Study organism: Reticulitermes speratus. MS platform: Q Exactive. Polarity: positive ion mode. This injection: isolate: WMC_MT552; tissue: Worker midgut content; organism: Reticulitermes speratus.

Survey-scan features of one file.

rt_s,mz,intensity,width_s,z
2741,868.682,3.1e4,19,-
2743,929.743,8.7e4,11,1
2743,837.695,5.2e4,22,1
2743,654.641,2.9e4,11,-
2743,241.142,2.4e4,64,-
2744,955.759,1.1e5,11,1
2744,879.685,8.4e4,13,1
2744,825.769,2.8e4,6,-
2746,863.710,2.8e4,9,1
2746,237.148,2.5e4,52,-
2748,511.830,4.6e4,31,-
2754,403.002,2.7e4,116,-
2755,789.637,7.7e4,10,1
2755,899.782,5.0e4,8,-
2755,773.664,2.8e4,7,-
2755,894.701,2.7e4,10,-
2756,259.079,4.1e4,206,-
2756,379.249,3.0e4,56,-
2756,888.766,3.0e4,7,-
2756,227.164,2.4e4,38,-
2756,304.191,2.4e4,64,-
2756,476.307,2.2e4,162,-
2758,929.743,7.5e4,9,1
2758,864.766,5.2e4,12,-
2758,304.272,2.5e4,26,-
2758,281.247,2.4e4,13,-
2760,955.759,1.0e5,9,1
2760,521.457,3.5e4,11,-
2760,423.777,2.2e4,45,-
2760,387.136,2.2e4,24,-
2760,278.160,2.1e4,53,-
2762,668.656,3.9e4,13,1
2762,401.262,2.6e4,44,-
2762,433.214,2.3e4,67,-
2762,438.077,2.2e4,22,-
2764,431.238,2.7e4,132,-
2768,736.755,3.7e4,13,-
2768,490.318,2.2e4,31,-
2770,320.207,2.6e4,107,-
2772,803.654,6.8e4,10,1
2772,499.205,2.2e4,61,-
2774,813.695,1.1e5,15,1
2774,304.230,6.3e4,680,-
2774,938.804,5.4e4,9,1
2774,304.234,4.4e4,13,-
2774,943.716,4.2e4,17,1
2774,884.771,3.0e4,13,-
2774,395.142,2.5e4,31,-
2774,446.291,2.2e4,13,-
2774,959.731,2.1e4,9,-
2776,457.272,2.4e4,47,-
2776,533.341,2.4e4,49,-
2778,922.788,1.0e5,17,1
2779,853.717,4.9e4,19,-
2779,330.966,2.4e4,77,-
2779,527.435,2.2e4,65,-
2781,877.726,1.3e5,15,1
2781,304.267,6.3e4,41,-
2781,682.672,4.9e4,9,-
2781,615.488,2.4e4,91,-
2781,762.219,2.3e4,65,-
2783,301.126,1.1e5,822,-
2785,925.806,4.8e4,9,-
2785,788.448,2.8e4,20,-
2787,903.742,1.3e5,12,1
2787,279.184,3.3e4,36,-
2787,789.449,2.4e4,18,-
2787,872.544,2.2e4,17,-
2789,865.726,5.3e4,18,1
2789,283.263,2.5e4,94,-
2789,740.464,2.4e4,17,-
2792,260.194,3.5e4,94,-
2796,304.234,3.8e4,24,-
2796,927.807,2.3e4,9,-
2798,304.263,3.5e4,9,-
2798,688.603,2.8e4,14,-
2798,254.211,2.3e4,168,-
2800,973.748,6.6e4,9,1
2803,886.787,1.2e5,13,1
2803,901.806,1.1e5,9,-
2803,921.730,6.9e4,9,1
2803,907.716,4.6e4,15,1
2803,401.262,3.0e4,31,-
2809,633.958,1.1e5,8,-
2809,555.854,8.8e4,12,-
2809,378.978,7.3e4,8,-
2809,554.870,6.6e4,16,-
2809,293.884,5.1e4,14,-
2809,597.804,5.1e4,10,-
2809,530.870,5.0e4,14,-
2809,569.907,4.8e4,12,-
2809,377.019,4.2e4,14,-
2809,470.846,3.5e4,22,-
2809,581.831,3.3e4,10,-
2809,309.858,3.2e4,23,-
2809,468.305,2.9e4,49,-
2809,394.069,2.7e4,20,-
2809,531.854,2.6e4,37,-
2809,513.090,2.6e4,16,-
2809,511.848,2.5e4,24,-
